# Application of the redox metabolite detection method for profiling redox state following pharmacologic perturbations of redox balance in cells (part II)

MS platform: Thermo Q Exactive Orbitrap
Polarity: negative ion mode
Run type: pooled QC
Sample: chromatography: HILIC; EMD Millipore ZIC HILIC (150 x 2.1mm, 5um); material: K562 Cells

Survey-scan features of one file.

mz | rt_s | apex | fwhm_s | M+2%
119.035 | 848 | 2.3e4 | 28 | -
173.082 | 848 | 2.2e4 | 90 | -
317.025 | 848 | 2.2e4 | 17 | -
229.062 | 850 | 1.6e5 | 22 | -
156.078 | 850 | 1.5e5 | 22 | -
295.034 | 850 | 1.1e5 | 23 | -
413.163 | 850 | 4.9e4 | 15 | -
565.294 | 850 | 4.4e4 | 11 | -
258.082 | 850 | 4.1e4 | 16 | -
467.176 | 850 | 3.9e4 | 15 | -
127.999 | 850 | 3.1e4 | 31 | -
254.078 | 850 | 3.0e4 | 14 | -
311.068 | 850 | 2.9e4 | 23 | -
255.075 | 850 | 2.9e4 | 19 | -
116.035 | 850 | 2.8e4 | 31 | -
127.004 | 850 | 2.8e4 | 83 | -
261.058 | 850 | 2.8e4 | 23 | -
187.061 | 850 | 2.8e4 | 31 | -
293.051 | 850 | 2.6e4 | 23 | -
257.087 | 850 | 2.5e4 | 14 | -
173.046 | 850 | 2.1e4 | 17 | -
293.063 | 852 | 2.0e5 | 22 | -
279.069 | 852 | 8.9e4 | 23 | -
391.168 | 852 | 6.6e4 | 16 | -
521.328 | 852 | 5.4e4 | 12 | -
489.159 | 852 | 4.6e4 | 14 | -
407.145 | 852 | 3.9e4 | 16 | -
301.051 | 853 | 1.7e5 | 27 | -
391.181 | 853 | 1.4e5 | 16 | -
170.997 | 853 | 1.4e5 | 175 | -
174.102 | 853 | 1.3e5 | 22 | -
347.217 | 853 | 1.2e5 | 14 | -
315.046 | 853 | 9.7e4 | 27 | -
145.014 | 853 | 7.0e4 | 31 | -
294.135 | 853 | 6.6e4 | 42 | -
221.155 | 853 | 5.8e4 | 34 | -
407.016 | 853 | 5.1e4 | 16 | -
235.134 | 853 | 5.1e4 | 35 | -
115.004 | 853 | 5.0e4 | 142 | -
183.113 | 853 | 4.7e4 | 20 | -
341.044 | 853 | 4.4e4 | 28 | -
253.145 | 853 | 4.4e4 | 36 | -
196.058 | 853 | 4.0e4 | 17 | -
445.194 | 853 | 3.7e4 | 14 | -
287.053 | 853 | 3.2e4 | 25 | -
188.020 | 853 | 3.2e4 | 33 | -
497.145 | 853 | 3.2e4 | 13 | -
159.066 | 853 | 3.0e4 | 74 | -
511.140 | 853 | 2.8e4 | 16 | -
83.014 | 853 | 2.8e4 | 28 | -
355.026 | 853 | 2.8e4 | 24 | -
170.082 | 853 | 2.7e4 | 24 | -
236.105 | 853 | 2.6e4 | 45 | -
309.029 | 853 | 2.6e4 | 21 | -
355.188 | 853 | 2.5e4 | 27 | -
362.149 | 853 | 2.5e4 | 22 | -
425.014 | 853 | 2.5e4 | 16 | -
234.158 | 853 | 2.4e4 | 10 | -
132.030 | 853 | 2.1e4 | 35 | -
384.193 | 854 | 3.9e4 | 20 | -
213.085 | 855 | 1.9e5 | 24 | -
87.009 | 855 | 1.0e5 | 190 | -
319.049 | 855 | 9.1e4 | 27 | -
271.081 | 855 | 8.9e4 | 17 | -
207.139 | 855 | 5.1e4 | 39 | -
251.094 | 855 | 5.1e4 | 22 | -
327.045 | 855 | 4.1e4 | 21 | -
211.061 | 855 | 3.6e4 | 20 | -
385.163 | 855 | 3.6e4 | 16 | -
475.163 | 855 | 3.2e4 | 13 | -
224.083 | 855 | 2.8e4 | 16 | -
105.936 | 855 | 2.6e4 | 112 | -
253.077 | 856 | 1.8e5 | 24 | -
292.192 | 856 | 4.2e4 | 55 | -
335.027 | 857 | 8.0e4 | 27 | -
294.180 | 857 | 5.4e4 | 49 | -
238.128 | 857 | 4.8e4 | 88 | -
315.033 | 857 | 4.6e4 | 23 | -
331.011 | 857 | 4.2e4 | 15 | -
141.092 | 857 | 3.9e4 | 247 | -
154.062 | 857 | 3.8e4 | 28 | -
431.161 | 857 | 3.6e4 | 15 | -
173.111 | 857 | 3.5e4 | 20 | -
215.082 | 857 | 3.3e4 | 17 | -
440.990 | 857 | 2.8e4 | 5 | -
269.054 | 857 | 2.8e4 | 12 | -
291.087 | 857 | 2.5e4 | 13 | -
249.171 | 857 | 2.5e4 | 13 | -
105.046 | 857 | 2.3e4 | 22 | -
121.041 | 857 | 2.2e4 | 31 | -
146.046 | 857 | 2.1e4 | 18 | -
400.999 | 859 | 4.6e4 | 27 | -
385.034 | 859 | 2.5e4 | 14 | -
422.231 | 861 | 3.1e4 | 61 | -
126.031 | 861 | 2.2e4 | 46 | -
114.056 | 864 | 4.4e4 | 177 | -
153.092 | 864 | 2.8e4 | 57 | -
89.024 | 866 | 2.4e5 | 31 | -
109.041 | 866 | 2.7e4 | 20 | -
227.072 | 868 | 2.4e4 | 10 | -
213.186 | 872 | 4.2e4 | 296 | -
173.118 | 872 | 2.3e4 | 15 | -
141.967 | 872 | 2.2e4 | 13 | -
166.051 | 872 | 2.2e4 | 24 | -
232.925 | 874 | 3.2e4 | 8 | -
216.929 | 874 | 3.1e4 | 85 | -
232.900 | 874 | 2.2e4 | 8 | -
138.942 | 877 | 2.5e4 | 81 | -
143.035 | 877 | 2.3e4 | 22 | -
220.900 | 877 | 2.2e4 | 5 | -
258.892 | 879 | 5.5e4 | 75 | -
116.929 | 881 | 1.2e5 | 68 | -
206.047 | 881 | 4.7e4 | 99 | -
132.984 | 883 | 5.0e4 | 46 | -
168.050 | 883 | 2.7e4 | 206 | -
155.072 | 883 | 2.5e4 | 118 | -
274.925 | 883 | 2.4e4 | 8 | -
103.999 | 883 | 2.3e4 | 13 | -
204.913 | 885 | 5.1e4 | 274 | -
96.978 | 885 | 4.6e4 | 96 | -
346.846 | 885 | 3.8e4 | 48 | -
244.906 | 885 | 2.9e4 | 34 | -
213.982 | 885 | 2.5e4 | 20 | -
173.958 | 885 | 2.3e4 | 28 | -
194.906 | 888 | 1.1e5 | 63 | -
265.148 | 888 | 3.1e4 | 74 | -
190.919 | 888 | 2.3e4 | 59 | -
346.878 | 890 | 4.8e4 | 212 | -
434.844 | 890 | 2.8e4 | 5 | -
136.962 | 892 | 2.9e4 | 153 | -
248.973 | 892 | 2.8e4 | 20 | -
242.914 | 892 | 2.2e4 | 21 | -
174.041 | 892 | 2.2e4 | 15 | -
168.013 | 896 | 3.1e4 | 125 | -
141.967 | 896 | 2.8e4 | 145 | -
362.855 | 896 | 2.4e4 | 5 | -
356.868 | 896 | 2.1e4 | 9 | -
224.916 | 899 | 1.1e5 | 193 | -
172.977 | 899 | 5.9e4 | 221 | -
278.891 | 903 | 2.5e4 | 8 | -
222.915 | 905 | 2.1e5 | 272 | -
394.852 | 905 | 3.3e4 | 45 | -
227.916 | 905 | 2.4e4 | 5 | -
166.051 | 905 | 2.2e4 | 33 | -
151.077 | 907 | 2.2e4 | 22 | -
224.166 | 910 | 3.5e4 | 28 | -
103.040 | 910 | 2.5e4 | 99 | -
280.906 | 912 | 7.3e4 | 105 | -
188.955 | 912 | 5.8e4 | 228 | -
169.087 | 912 | 3.3e4 | 72 | -
88.040 | 912 | 3.0e4 | 99 | -
304.921 | 912 | 2.5e4 | 28 | -
89.024 | 914 | 2.2e5 | 37 | -
182.956 | 914 | 3.3e4 | 272 | -
256.891 | 916 | 4.3e4 | 13 | -
116.080 | 916 | 2.8e4 | 55 | -
238.949 | 918 | 6.0e4 | 103 | -
157.051 | 918 | 2.9e4 | 74 | -
227.916 | 918 | 2.5e4 | 7 | -
162.960 | 920 | 1.1e5 | 221 | -
150.002 | 920 | 2.3e4 | 11 | -
247.931 | 923 | 2.5e4 | 9 | -
173.958 | 923 | 2.1e4 | 24 | -
143.035 | 925 | 2.4e4 | 28 | -
241.145 | 927 | 2.8e4 | 6 | -
412.850 | 927 | 2.7e4 | 19 | -
123.902 | 927 | 2.5e4 | 22 | -
132.868 | 927 | 2.2e4 | 13 | -
232.925 | 927 | 2.1e4 | 18 | -
248.928 | 929 | 3.2e4 | 68 | -
183.103 | 929 | 2.7e4 | 101 | -
260.893 | 929 | 2.6e4 | 34 | -
126.031 | 929 | 2.2e4 | 68 | -
305.995 | 929 | 2.1e4 | 6 | -
356.868 | 931 | 2.2e4 | 9 | -
148.962 | 934 | 7.4e4 | 237 | -
96.960 | 934 | 2.8e4 | 53 | -
174.041 | 934 | 2.7e4 | 42 | -
154.088 | 934 | 2.7e4 | 123 | -
134.961 | 934 | 2.3e4 | 149 | -
410.961 | 935 | 1.2e5 | 22 | -
122.968 | 936 | 2.4e5 | 252 | -
158.976 | 936 | 2.7e4 | 42 | -
194.082 | 936 | 2.6e4 | 96 | -
125.025 | 936 | 2.4e4 | 24 | -
213.982 | 936 | 2.3e4 | 33 | -
216.935 | 938 | 3.9e4 | 267 | -
279.233 | 940 | 2.4e4 | 14 | -
194.940 | 942 | 2.6e4 | 26 | -
210.918 | 942 | 2.2e4 | 9 | -
170.082 | 945 | 2.5e4 | 77 | -
370.861 | 945 | 2.2e4 | 5 | -
280.874 | 947 | 4.8e4 | 134 | -
214.934 | 947 | 2.8e4 | 72 | -
282.907 | 951 | 4.4e4 | 9 | -
146.025 | 951 | 3.1e4 | 225 | -
216.929 | 951 | 2.5e4 | 13 | -
83.014 | 951 | 2.4e4 | 83 | -
210.918 | 951 | 2.2e4 | 35 | -
444.948 | 953 | 3.1e4 | 20 | -
